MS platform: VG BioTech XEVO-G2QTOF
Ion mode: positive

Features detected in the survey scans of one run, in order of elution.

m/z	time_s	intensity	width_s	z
285.184	329	7.6e2	1	-
158.959	329	6.1e2	1	-
467.248	329	6.0e2	1	-
594.291	329	8.1e2	2	-
293.189	329	5.7e2	1	-
391.156	329	7.7e2	4	-
443.313	329	7.3e2	3	-
436.256	329	6.9e2	3	1
265.190	329	5.2e2	1	-
569.222	329	3.8e2	1	-
560.312	329	4.5e2	1	-
560.302	330	8.5e2	1	1
576.289	330	6.2e2	3	-
439.282	330	4.4e2	3	1
1071.510	330	5.3e2	1	1
158.962	330	5.0e2	1	-
451.243	330	7.6e2	1	1
529.195	331	9.1e2	2	1
451.249	331	6.6e2	2	1
505.263	331	5.2e2	1	-
453.270	331	5.1e2	1	-
471.275	331	4.1e2	1	-
524.269	331	4.8e2	1	-
1086.485	331	1.1e3	1	-
1071.494	331	6.1e2	1	-
1169.464	331	4.7e2	2	1
1104.501	331	1.1e3	1	1
593.291	331	7.1e2	1	-
1184.459	331	9.1e2	1	-
586.222	331	7.5e2	1	-
1167.427	331	5.8e2	1	-
259.206	331	5.3e2	1	-
549.205	331	8.5e2	3	-
639.190	331	6.2e2	4	-
1186.465	331	6.1e2	3	1
1071.479	331	4.6e2	2	-
469.256	331	6.1e2	2	-
413.213	331	4.8e2	1	-
1124.510	332	8.4e2	1	-
586.217	332	7.8e2	1	1
526.273	332	6.7e2	4	-
1192.960	332	5.2e2	1	2
1105.485	332	1.1e3	3	-
1152.463	332	6.4e2	2	1
1183.970	332	4.8e2	2	-
1185.443	332	1.0e3	1	-
618.262	332	7.6e2	1	-
398.135	332	6.7e2	2	-
529.185	332	7.8e2	3	-
1201.934	332	5.7e2	1	-
259.205	332	7.5e2	1	-
1462.072	332	4.7e2	3	-
379.121	332	4.6e2	3	-
1067.474	332	8.6e2	2	1
1161.473	332	6.1e2	3	1
526.283	332	5.6e2	1	-
432.229	332	4.3e2	1	-
1153.464	333	5.4e2	2	1
1161.999	333	4.1e2	1	-
1205.472	333	1.1e3	1	-
505.271	333	9.7e2	4	-
1192.450	333	9.0e2	4	-
1152.971	333	7.9e2	2	1
126.099	333	7.9e2	5	-
124.084	333	7.4e2	5	-
1105.517	333	6.2e2	1	-
739.337	333	4.1e2	1	1
1143.458	333	3.9e2	2	-
151.075	333	6.9e2	5	-
95.086	333	4.5e2	4	-
413.220	333	4.0e2	2	-
592.292	333	5.7e2	0	-
1087.504	333	4.7e2	1	-
1453.579	333	4.2e2	3	1
1186.446	333	4.1e2	2	-
1185.459	333	1.1e3	1	-
892.332	333	4.2e2	1	-
1161.975	333	7.6e2	2	1
107.085	333	7.0e2	4	-
1493.054	333	4.6e2	2	-
548.188	333	4.3e2	1	-
1161.494	333	4.1e2	1	-
1193.450	333	7.2e2	4	2
1152.480	333	5.5e2	1	-
1143.977	333	4.6e2	1	-
1201.954	333	1.1e3	2	1
529.193	333	7.7e2	2	-
618.263	333	6.2e2	1	-
1167.429	334	6.0e2	2	-
1124.510	334	5.0e2	2	-
1005.531	334	5.0e2	2	-
281.152	334	4.1e2	4	-
1167.464	334	5.7e2	1	-
1192.468	334	5.7e2	1	2
567.207	334	5.5e2	1	-
1183.948	334	4.4e2	3	-
1023.538	334	3.9e2	0	-
586.227	334	9.8e2	3	-
639.173	334	5.3e2	0	-
1041.537	334	5.5e2	1	-
1185.444	334	7.9e2	1	-
1205.449	334	9.5e2	4	-
618.257	334	8.7e2	5	1
1105.505	334	4.6e2	1	-
1152.486	334	4.2e2	1	-
1067.468	334	6.8e2	1	-
529.181	334	6.1e2	1	-
1124.477	334	4.6e2	1	-
586.215	334	6.1e2	1	-
1194.447	334	5.2e2	2	-
586.234	334	6.4e2	2	1
125.060	334	4.9e2	3	-
1152.988	334	4.4e2	1	-
1023.539	334	3.7e2	1	-
1087.472	335	7.1e2	1	-
526.270	335	8.1e2	2	-
618.273	335	3.9e2	1	-
469.255	335	7.4e2	3	-
1067.451	335	4.4e2	1	-
398.131	335	4.3e2	1	-
548.195	335	6.7e2	1	-
639.196	335	5.8e2	1	-
1067.480	335	4.7e2	1	-
1105.492	335	5.5e2	1	-
566.209	335	9.8e2	2	-
524.261	335	9.5e2	6	-
450.242	335	5.5e2	1	-
1201.971	335	4.0e2	1	-
548.207	336	5.3e2	3	-
1086.452	336	4.2e2	1	-
1204.486	336	5.5e2	1	-
487.273	336	4.5e2	1	-
1165.446	336	5.2e2	1	1
547.260	337	5.1e2	1	-
639.200	337	5.0e2	1	-
566.216	337	6.5e2	1	-
1121.515	337	8.1e2	1	-
596.244	337	5.2e2	2	-
449.245	337	4.3e2	1	-
574.282	337	9.4e2	1	-
594.244	337	5.5e2	4	-
551.235	338	5.5e2	1	-
467.228	338	3.8e2	1	-
467.249	338	7.6e2	0	-
574.284	338	9.2e2	2	1
1071.502	338	4.2e2	1	-
467.241	338	5.8e2	1	-
1203.489	338	3.8e2	1	-
205.071	338	7.5e2	3	-
441.297	338	5.8e2	1	-
567.223	338	5.1e2	1	-
596.238	338	7.6e2	3	-
127.039	338	5.6e2	3	-
449.242	338	3.8e2	1	-
551.233	339	3.8e2	1	-
453.264	339	5.2e2	1	-
483.313	339	1.2e3	1	1
595.307	339	5.4e2	1	1
584.225	339	9.9e2	1	-
535.251	339	3.9e2	1	-
110.019	339	3.9e2	2	-
503.275	339	5.7e2	1	-
441.291	339	5.3e2	1	-
534.219	339	4.4e2	2	-
187.061	339	4.6e2	4	-
453.269	340	4.1e2	1	-
406.207	340	5.5e2	2	-
576.298	340	8.5e2	2	-
111.020	340	1.1e3	5	-
435.254	340	5.5e2	1	-
453.261	340	3.8e2	1	-
595.316	340	7.5e2	2	-
425.303	340	6.2e2	4	-
535.240	341	8.1e2	1	-
449.233	341	4.0e2	1	-
443.318	341	8.3e2	1	-
535.249	341	6.6e2	1	-
551.243	341	3.8e2	1	-
158.003	341	5.1e2	5	-
407.294	341	7.4e2	3	1
158.961	341	7.9e2	8	-
520.288	341	6.3e2	1	-
1006.518	342	3.8e2	1	1
365.142	342	9.8e2	2	-
503.258	342	4.1e2	1	-
535.233	342	9.6e2	1	-
299.162	342	5.0e2	1	-
722.344	342	5.9e2	1	-
435.252	342	4.7e2	2	-
549.213	342	5.7e2	1	-
405.284	342	5.4e2	1	-
1089.482	342	6.4e2	1	-
424.299	342	5.2e2	1	-
524.252	342	4.4e2	1	-
1005.519	342	9.2e2	2	1
524.264	342	8.8e2	2	-
549.218	343	7.1e2	3	-
443.307	343	5.4e2	3	-
524.274	343	3.9e2	1	-
452.247	343	4.7e2	3	-
767.386	343	1.1e3	3	1
526.271	343	4.7e2	2	-
259.209	343	4.4e2	2	-
405.279	343	7.3e2	2	1
433.235	343	1.1e3	2	-
1170.483	343	7.5e2	2	-
487.265	343	7.2e2	2	-
602.260	343	3.9e2	2	-
549.210	345	9.2e2	2	-
1089.511	345	8.8e2	3	1
415.227	345	5.2e2	3	-
784.401	345	4.1e2	3	1
1071.504	345	8.7e2	3	-
531.198	345	7.6e2	3	-
1171.464	345	4.0e2	3	-
707.359	345	7.1e2	1	-
558.289	345	3.9e2	3	-
576.301	345	4.6e2	1	-
549.225	346	7.1e2	1	-
533.221	346	3.8e2	1	-
112.018	346	5.7e2	3	-
623.202	346	4.9e2	1	-
171.100	346	7.1e2	3	-
551.223	346	6.5e2	1	-
1153.449	346	6.4e2	1	-
434.242	347	6.5e2	1	-
1074.498	347	4.9e2	1	-
1091.550	347	4.3e2	1	-
533.191	347	4.1e2	1	-
551.222	347	9.8e2	4	1
1116.424	347	7.3e2	1	-
1187.477	347	4.5e2	2	1
623.192	347	8.6e2	2	-
630.297	347	5.9e2	2	-
973.520	347	5.7e2	1	-
513.188	348	8.6e2	1	1
1115.428	348	1.2e3	2	1
973.533	348	1.0e3	1	-
297.185	348	3.9e2	3	-
1092.500	348	8.4e2	1	-
399.150	348	3.8e2	1	-
1187.447	348	3.9e2	1	-
974.524	348	5.5e2	2	1
567.157	348	4.1e2	1	-
1018.450	348	6.6e2	1	-
1055.469	348	5.9e2	2	-
1097.424	348	1.1e3	4	-
999.459	348	8.0e2	2	-
1404.091	348	4.7e2	1	-
1000.442	348	4.2e2	2	1
603.276	348	4.0e2	1	-
1121.495	348	3.8e2	2	-
955.541	349	6.4e2	1	-
1462.573	349	5.7e2	2	1
1412.613	349	4.8e2	1	-
1136.469	349	4.2e2	1	-
1463.081	349	4.0e2	1	-
1074.513	349	8.5e2	2	-
471.264	349	6.4e2	1	1
1117.426	349	3.9e2	1	-
1018.487	349	9.4e2	1	1
1154.474	349	6.4e2	1	1
1000.465	349	5.4e2	3	-
534.209	349	4.6e2	1	-
1412.579	349	4.1e2	2	-
382.139	349	9.7e2	3	-
991.541	349	6.5e2	3	-
956.518	349	4.6e2	1	-
397.215	349	4.6e2	3	-
513.194	349	1.1e3	3	-
1098.426	349	7.9e2	3	1
983.378	349	5.2e2	3	-
1462.073	349	5.0e2	3	-
363.125	349	4.7e2	3	-
1170.962	349	7.1e2	2	-
1413.579	349	6.0e2	1	-
399.151	349	4.5e2	1	-
974.539	349	1.1e3	1	-
416.231	349	8.8e2	4	-
151.075	349	8.4e2	8	-
1136.452	349	8.4e2	1	-
999.450	349	7.1e2	1	-
363.132	349	5.3e2	1	1
441.304	349	4.6e2	1	-
1413.108	349	7.1e2	1	-
1453.074	349	5.4e2	1	-
1093.502	349	4.9e2	1	-
1461.587	349	4.7e2	2	-
992.548	349	4.7e2	2	-
991.525	349	4.3e2	1	-
984.381	349	3.9e2	2	-
1074.506	350	1.1e3	5	-
107.085	350	8.3e2	7	-
919.510	350	7.2e2	1	-
1019.465	350	5.6e2	2	-
1404.596	350	7.7e2	3	-
919.492	350	6.6e2	1	-
1056.486	350	6.2e2	3	1
630.292	350	5.1e2	2	1
956.535	350	4.9e2	1	-
991.558	350	4.4e2	0	-
284.171	350	4.2e2	1	-
489.274	350	4.2e2	2	-
603.269	350	3.8e2	1	1
736.319	350	9.0e2	3	-
1161.466	350	6.5e2	1	-
95.086	350	5.2e2	4	-
736.306	350	9.8e2	3	-
1154.457	350	9.7e2	4	-
1092.533	350	9.4e2	1	-
999.471	350	6.6e2	1	-
284.175	350	6.0e2	2	-
1413.084	350	6.2e2	1	1
1454.068	350	4.5e2	2	-
382.140	350	1.0e3	4	-
1413.630	350	7.0e2	1	-
1462.098	350	4.1e2	3	-
1136.431	350	4.6e2	1	-
737.305	350	4.4e2	2	-
1413.605	350	6.9e2	4	1
319.192	350	6.8e2	3	-
302.184	350	4.6e2	2	-
1115.420	350	8.6e2	2	-
124.083	350	8.4e2	5	-
416.228	350	8.2e2	1	-
938.513	350	5.5e2	4	-
965.361	350	5.0e2	4	-
532.322	350	4.7e2	1	-
1174.473	350	4.6e2	2	-
1136.461	350	4.5e2	1	-
265.159	351	1.2e3	5	-
602.263	351	1.1e3	5	-
1056.498	351	6.6e2	3	-
1453.580	351	4.9e2	3	1
1129.980	351	4.2e2	1	-
1403.587	351	3.8e2	2	2
126.099	351	1.1e3	6	-
551.217	351	9.1e2	3	-
1413.097	351	7.1e2	2	-
955.527	351	1.0e3	3	-
109.064	351	4.8e2	4	-
974.556	351	5.9e2	2	1
1160.963	351	5.6e2	3	-
1412.575	351	4.8e2	1	-
991.525	351	4.1e2	1	-
1120.462	351	3.9e2	1	-
624.202	351	3.9e2	1	-
533.207	351	1.0e3	3	-
1018.451	351	6.0e2	1	1
983.363	351	5.7e2	1	-
938.523	351	5.0e2	1	-
1135.426	351	8.3e2	2	-
602.259	351	8.2e2	1	1
1414.107	351	5.8e2	1	-
1404.091	351	6.7e2	2	1
319.187	351	5.7e2	1	-
1160.464	351	4.9e2	2	-
434.241	351	9.4e2	2	-
1037.463	352	8.8e2	1	-
1462.589	352	5.5e2	2	-
999.471	352	4.1e2	1	-
284.176	352	4.0e2	1	-
612.281	352	3.8e2	1	-
363.127	352	5.4e2	3	-
1404.118	352	3.8e2	1	-
736.295	352	3.8e2	1	-
263.144	352	3.8e2	1	-
1169.972	352	9.4e2	3	-
955.518	352	7.9e2	1	-
1115.439	352	4.9e2	3	-
1018.471	352	8.1e2	2	-
1135.463	352	7.7e2	1	-
1405.102	352	4.0e2	1	1
1170.001	352	4.6e2	2	-
983.375	352	4.0e2	3	-
383.135	352	4.0e2	2	-
399.151	352	3.8e2	1	-
965.368	352	4.6e2	1	-
736.312	353	5.5e2	2	-
1153.435	353	9.0e2	1	-
567.168	353	5.1e2	1	-
973.510	353	4.3e2	1	-
1153.478	353	8.4e2	1	-
434.242	353	4.8e2	2	-
1115.423	353	3.8e2	1	1
602.267	353	1.1e3	2	1
449.231	353	4.8e2	3	-
567.173	354	5.3e2	2	-
1055.520	354	4.8e2	1	-
630.296	354	5.3e2	5	1
1134.434	354	9.5e2	2	-
301.177	354	7.6e2	2	-
1074.492	354	5.9e2	1	-
453.264	354	4.2e2	2	-
602.259	354	8.7e2	3	-
471.273	354	6.4e2	2	-
452.255	354	5.7e2	1	-
973.530	354	4.9e2	1	-
1037.492	354	4.4e2	2	-
612.285	354	4.2e2	2	-
